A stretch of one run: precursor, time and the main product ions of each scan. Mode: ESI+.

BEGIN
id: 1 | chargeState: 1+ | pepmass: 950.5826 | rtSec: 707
#Mass	Relative
184.0731	100.0
756.5526	24.8
86.0969	16.1
124.9998	8.8
757.5551	4.2
END

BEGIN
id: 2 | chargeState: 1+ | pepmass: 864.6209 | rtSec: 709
#Mass	Relative
184.0732	100.0
86.0969	15.5
806.5676	13.5
125.0000	7.8
END

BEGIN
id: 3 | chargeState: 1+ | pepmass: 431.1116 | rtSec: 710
#Mass	Relative
116.9682	100.0
195.0359	76.4
237.0827	69.6
92.0244	11.8
92.0181	7.3
165.0902	6.3
END

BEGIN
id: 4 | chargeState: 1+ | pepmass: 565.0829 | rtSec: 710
#Mass	Relative
195.0360	100.0
371.0540	67.0
116.9681	59.9
329.0067	9.6
268.9492	6.9
89.0602	5.4
310.9969	4.6
END

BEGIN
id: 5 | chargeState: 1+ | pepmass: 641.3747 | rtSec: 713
#Mass	Relative
195.0359	100.0
116.9681	72.0
92.0218	15.2
END

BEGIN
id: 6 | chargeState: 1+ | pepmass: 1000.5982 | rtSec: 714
#Mass	Relative
184.0731	100.0
806.5682	28.6
86.0969	17.5
124.9998	10.4
807.5718	5.4
END

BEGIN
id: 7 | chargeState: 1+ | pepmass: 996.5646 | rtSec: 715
#Mass	Relative
802.5352	100.0
146.9816	49.6
619.4691	36.5
86.0969	26.3
803.5396	22.9
743.4597	13.3
620.4708	5.2
95.0858	4.9
71.0735	4.7
184.0738	4.4
313.2742	4.3
END

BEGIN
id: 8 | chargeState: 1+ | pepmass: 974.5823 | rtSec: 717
#Mass	Relative
184.0731	100.0
780.5530	27.1
86.0969	17.3
124.9999	9.9
781.5560	5.8
END

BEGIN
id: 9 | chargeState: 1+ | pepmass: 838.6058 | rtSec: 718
#Mass	Relative
184.0731	100.0
86.0969	15.9
780.5551	12.6
124.9998	8.2
END

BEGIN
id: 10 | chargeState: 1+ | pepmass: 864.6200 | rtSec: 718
#Mass	Relative
184.0732	100.0
86.0969	16.6
806.5700	11.2
124.9997	9.5
END

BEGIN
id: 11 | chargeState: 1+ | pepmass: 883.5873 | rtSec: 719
#Mass	Relative
184.0732	100.0
86.0970	12.4
689.5578	12.3
124.9999	7.2
END

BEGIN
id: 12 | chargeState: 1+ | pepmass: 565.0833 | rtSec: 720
#Mass	Relative
195.0360	100.0
371.0539	69.0
116.9681	63.4
329.0068	9.0
89.0602	7.7
268.9495	6.5
310.9968	5.5
118.9839	5.0
133.0860	4.4
END

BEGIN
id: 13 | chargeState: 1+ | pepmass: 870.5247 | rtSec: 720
#Mass	Relative
184.0731	100.0
802.5349	68.7
146.9814	57.6
86.0970	55.4
619.4692	42.5
803.5291	11.7
870.5134	11.3
743.4594	11.2
124.9997	10.4
620.4675	5.7
92.0213	5.3
71.0735	4.1
185.0771	4.1
597.4890	4.1
71.0862	4.1
END

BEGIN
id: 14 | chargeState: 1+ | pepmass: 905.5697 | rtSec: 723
#Mass	Relative
711.5395	100.0
528.4739	74.5
146.9816	31.6
86.0969	31.1
652.4641	27.9
712.5399	22.3
529.4772	12.2
184.0735	9.1
286.9899	4.9
END

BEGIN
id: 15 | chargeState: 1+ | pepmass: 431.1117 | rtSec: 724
#Mass	Relative
116.9681	100.0
195.0360	84.4
237.0827	75.2
134.9788	7.5
92.0235	6.9
END

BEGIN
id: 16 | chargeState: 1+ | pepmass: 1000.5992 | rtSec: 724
#Mass	Relative
184.0731	100.0
806.5679	27.2
86.0970	16.4
124.9997	8.6
807.5695	4.7
END

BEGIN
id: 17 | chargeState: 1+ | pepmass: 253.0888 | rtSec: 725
#Mass	Relative
59.0612	100.0
116.9681	51.7
195.0358	36.9
108.9267	36.8
168.9836	23.8
132.9629	10.3
126.9370	6.3
END

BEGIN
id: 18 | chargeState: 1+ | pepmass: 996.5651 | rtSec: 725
#Mass	Relative
802.5344	100.0
146.9815	51.9
619.4691	48.9
86.0969	33.4
803.5302	18.1
743.4562	13.2
620.4711	9.6
184.0732	8.8
95.0859	4.9
END

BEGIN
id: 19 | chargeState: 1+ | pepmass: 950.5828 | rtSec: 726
#Mass	Relative
184.0732	100.0
756.5529	27.4
86.0969	15.8
124.9999	8.8
END

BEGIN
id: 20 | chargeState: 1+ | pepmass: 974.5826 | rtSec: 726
#Mass	Relative
184.0732	100.0
780.5524	31.8
86.0970	18.1
124.9999	9.3
781.5567	5.8
END

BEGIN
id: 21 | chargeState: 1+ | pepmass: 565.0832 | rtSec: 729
#Mass	Relative
195.0359	100.0
371.0538	70.3
116.9681	57.8
329.0069	8.1
268.9492	6.7
310.9962	6.6
END

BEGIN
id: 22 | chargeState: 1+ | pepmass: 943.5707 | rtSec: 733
#Mass	Relative
943.5690	100.0
409.1753	24.1
661.3015	18.8
455.1360	16.5
184.0728	11.1
181.0266	6.1
92.0236	5.3
926.5447	4.2
662.3104	2.0
86.0972	1.8
410.1789	1.7
806.5740	1.3
146.9816	1.3
730.9720	1.2
653.2734	1.1
297.9250	1.1
317.6635	1.1
322.0132	1.1
END

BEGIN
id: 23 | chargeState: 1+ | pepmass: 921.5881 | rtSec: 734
#Mass	Relative
331.1303	100.0
433.1537	87.8
904.5604	87.4
181.0258	84.6
369.1823	75.1
83.0497	74.6
921.5861	74.3
639.3201	72.1
175.0153	55.2
313.1201	44.3
117.0103	43.3
240.2681	42.4
387.1928	40.9
377.0912	33.2
227.0468	26.5
905.5688	20.1
147.0205	17.3
792.4344	16.0
END

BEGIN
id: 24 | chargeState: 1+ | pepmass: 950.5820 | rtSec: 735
#Mass	Relative
184.0731	100.0
756.5532	25.4
86.0969	16.0
124.9998	9.4
757.5552	4.6
END

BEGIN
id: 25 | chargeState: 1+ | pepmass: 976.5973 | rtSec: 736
#Mass	Relative
184.0731	100.0
782.5682	27.4
86.0969	16.6
124.9998	9.5
783.5712	5.5
END

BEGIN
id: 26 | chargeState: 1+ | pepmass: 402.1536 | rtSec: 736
#Mass	Relative
374.1472	100.0
241.0939	18.9
402.1529	17.9
83.0610	15.4
173.0205	13.1
70.0532	11.4
375.1501	6.2
212.0682	5.1
229.0947	5.0
105.0705	5.0
119.0494	4.9
188.0679	4.8
216.0630	4.8
198.0526	4.2
END

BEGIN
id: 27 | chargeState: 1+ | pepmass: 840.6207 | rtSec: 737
#Mass	Relative
184.0731	100.0
86.0969	17.3
782.5687	13.6
124.9998	8.1
END

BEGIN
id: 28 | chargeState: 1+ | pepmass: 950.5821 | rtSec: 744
#Mass	Relative
184.0732	100.0
756.5530	25.6
86.0970	16.4
124.9999	9.2
757.5555	4.3
END

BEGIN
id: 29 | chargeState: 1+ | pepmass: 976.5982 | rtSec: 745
#Mass	Relative
184.0732	100.0
782.5685	29.8
86.0970	15.8
124.9999	9.3
783.5715	5.1
END

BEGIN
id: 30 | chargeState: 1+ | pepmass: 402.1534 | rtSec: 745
#Mass	Relative
374.1470	100.0
402.1546	15.6
241.0943	14.0
70.0532	13.6
212.0676	11.1
83.0610	9.6
216.0636	9.1
173.0204	8.5
92.0201	6.2
375.1498	5.7
69.0455	4.9
188.0677	4.7
267.0727	4.7
105.0700	4.6
END

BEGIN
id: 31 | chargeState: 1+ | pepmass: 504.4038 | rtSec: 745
#Mass	Relative
428.3882	100.0
58.0659	67.6
282.3152	57.3
100.0761	39.9
324.3256	36.5
504.4056	30.5
429.3932	6.9
57.0706	6.1
280.2991	5.4
92.0197	4.5
468.2200	4.2
59.0611	4.1
END

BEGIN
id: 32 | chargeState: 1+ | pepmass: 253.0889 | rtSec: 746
#Mass	Relative
59.0612	100.0
116.9680	53.1
108.9268	51.9
195.0358	47.1
168.9837	32.6
132.9626	16.1
126.9372	10.6
END

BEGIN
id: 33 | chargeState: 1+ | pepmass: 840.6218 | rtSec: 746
#Mass	Relative
184.0732	100.0
86.0970	15.7
782.5695	14.5
124.9999	8.1
END

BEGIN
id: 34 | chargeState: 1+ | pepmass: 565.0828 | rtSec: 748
#Mass	Relative
195.0359	100.0
371.0539	70.3
116.9681	63.8
329.0070	9.6
268.9492	7.4
310.9973	5.4
89.0601	4.2
END

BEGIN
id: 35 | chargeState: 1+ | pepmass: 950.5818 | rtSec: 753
#Mass	Relative
184.0732	100.0
756.5523	26.2
86.0970	15.1
124.9998	9.1
757.5571	5.4
END

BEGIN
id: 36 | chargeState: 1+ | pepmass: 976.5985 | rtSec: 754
#Mass	Relative
184.0732	100.0
782.5684	29.1
86.0970	18.7
124.9999	11.6
783.5715	5.7
END

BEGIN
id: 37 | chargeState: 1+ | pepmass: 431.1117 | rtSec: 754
#Mass	Relative
116.9681	100.0
195.0359	79.7
237.0829	55.1
134.9783	8.4
END

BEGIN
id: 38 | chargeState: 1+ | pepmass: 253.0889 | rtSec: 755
#Mass	Relative
59.0612	100.0
116.9682	48.9
195.0360	45.8
108.9268	32.7
168.9839	23.7
132.9631	10.9
126.9372	5.6
END

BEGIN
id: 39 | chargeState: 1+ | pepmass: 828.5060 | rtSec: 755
#Mass	Relative
184.0732	100.0
86.0970	20.0
124.9998	10.8
828.5137	8.2
146.9816	5.2
60.0816	4.2
END

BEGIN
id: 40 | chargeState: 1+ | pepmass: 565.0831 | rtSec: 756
#Mass	Relative
195.0360	100.0
371.0540	72.9
116.9682	65.0
329.0072	9.4
268.9491	7.2
310.9963	4.8
118.9839	4.3
END

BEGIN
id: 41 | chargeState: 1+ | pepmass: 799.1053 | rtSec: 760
#Mass	Relative
217.0178	100.0
411.0454	30.1
184.0734	22.9
324.3629	7.9
END

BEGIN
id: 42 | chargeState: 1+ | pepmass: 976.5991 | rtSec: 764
#Mass	Relative
184.0732	100.0
782.5684	31.4
86.0969	16.2
124.9997	8.5
783.5721	5.4
END

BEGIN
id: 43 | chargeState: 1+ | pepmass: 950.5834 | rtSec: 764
#Mass	Relative
184.0732	100.0
756.5531	26.9
86.0970	16.4
124.9999	8.7
757.5547	4.8
END

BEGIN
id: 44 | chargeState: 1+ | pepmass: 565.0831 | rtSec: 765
#Mass	Relative
195.0360	100.0
371.0540	74.6
116.9681	60.9
329.0066	8.5
268.9493	7.7
310.9964	6.4
372.0570	4.2
END

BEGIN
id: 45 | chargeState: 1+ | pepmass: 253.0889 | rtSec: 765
#Mass	Relative
59.0612	100.0
116.9681	51.1
195.0361	46.3
108.9269	32.6
168.9838	19.1
132.9629	9.8
126.9369	4.2
END

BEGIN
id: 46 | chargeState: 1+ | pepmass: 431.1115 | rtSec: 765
#Mass	Relative
195.0359	100.0
116.9681	92.0
237.0826	82.1
152.9888	5.7
134.9786	5.6
165.0910	5.2
END

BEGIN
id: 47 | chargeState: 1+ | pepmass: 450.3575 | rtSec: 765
#Mass	Relative
60.0816	100.0
149.0231	29.4
59.0611	21.1
71.0861	7.3
167.0344	6.7
92.0219	6.6
END

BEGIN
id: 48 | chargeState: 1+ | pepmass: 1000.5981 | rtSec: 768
#Mass	Relative
184.0731	100.0
806.5681	30.6
86.0969	18.1
124.9998	11.1
807.5703	5.8
END

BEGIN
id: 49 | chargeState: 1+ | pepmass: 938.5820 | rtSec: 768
#Mass	Relative
184.0732	100.0
744.5529	26.9
86.0970	15.2
124.9998	8.7
745.5582	4.8
END

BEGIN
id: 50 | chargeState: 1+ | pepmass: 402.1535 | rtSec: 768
#Mass	Relative
374.1467	100.0
241.0953	19.0
402.1522	13.6
70.0532	11.1
173.0204	9.6
212.0677	8.6
229.0948	5.2
375.1497	5.1
216.0631	4.7
83.0608	4.6
105.0704	4.3
END

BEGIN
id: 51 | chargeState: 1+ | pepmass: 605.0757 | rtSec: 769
#Mass	Relative
217.0178	100.0
92.0245	10.1
92.0186	6.4
411.0460	6.0
116.9684	4.2
END

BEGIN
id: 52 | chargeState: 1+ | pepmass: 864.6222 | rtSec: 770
#Mass	Relative
184.0731	100.0
86.0969	19.3
806.5679	16.1
124.9998	10.4
END

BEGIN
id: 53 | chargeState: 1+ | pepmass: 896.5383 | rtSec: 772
#Mass	Relative
828.5518	100.0
146.9816	65.2
645.4828	62.5
86.0970	53.0
184.0732	38.1
829.5528	32.5
646.4847	13.2
769.4716	11.1
92.0237	9.1
71.0735	4.9
145.1008	4.7
71.0861	4.5
95.0858	4.4
81.0705	4.2
END

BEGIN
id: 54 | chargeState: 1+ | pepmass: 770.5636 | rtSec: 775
#Mass	Relative
184.0732	100.0
86.0970	18.0
124.9999	10.8
770.5687	8.6
END

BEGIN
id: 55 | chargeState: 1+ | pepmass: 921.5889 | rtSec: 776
#Mass	Relative
240.2681	100.0
639.3206	99.1
331.1304	57.0
433.1538	53.8
377.0907	43.8
175.0152	36.5
117.0101	34.9
83.0497	28.0
583.2565	27.0
387.1917	20.8
147.0204	17.2
321.0266	15.9
921.5919	14.8
181.0256	14.5
297.1259	14.3
165.0315	13.2
241.0623	12.7
878.5786	11.4
END

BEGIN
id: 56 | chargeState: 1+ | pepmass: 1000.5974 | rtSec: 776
#Mass	Relative
184.0730	100.0
806.5679	28.9
86.0969	17.4
124.9998	10.4
807.5712	5.4
END

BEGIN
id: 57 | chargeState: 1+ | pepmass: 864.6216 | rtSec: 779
#Mass	Relative
184.0731	100.0
806.5684	17.6
86.0969	16.1
124.9998	8.4
END

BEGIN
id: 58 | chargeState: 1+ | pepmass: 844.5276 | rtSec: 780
#Mass	Relative
844.5227	100.0
86.0970	93.7
785.4498	51.0
162.9553	47.6
184.0731	46.7
92.0214	30.5
71.0737	8.7
125.0001	7.8
618.2200	5.5
701.3306	4.4
92.0270	4.3
END

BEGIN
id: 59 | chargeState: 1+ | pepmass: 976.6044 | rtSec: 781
#Mass	Relative
184.0732	100.0
782.5685	29.3
86.0970	15.8
124.9997	8.1
783.5683	4.4
END

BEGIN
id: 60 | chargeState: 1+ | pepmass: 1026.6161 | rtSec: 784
#Mass	Relative
184.0732	100.0
832.5838	33.1
86.0969	18.3
124.9999	11.7
833.5850	6.9
END

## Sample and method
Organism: Homo sapiens
MS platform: Q-Exactive MS
Study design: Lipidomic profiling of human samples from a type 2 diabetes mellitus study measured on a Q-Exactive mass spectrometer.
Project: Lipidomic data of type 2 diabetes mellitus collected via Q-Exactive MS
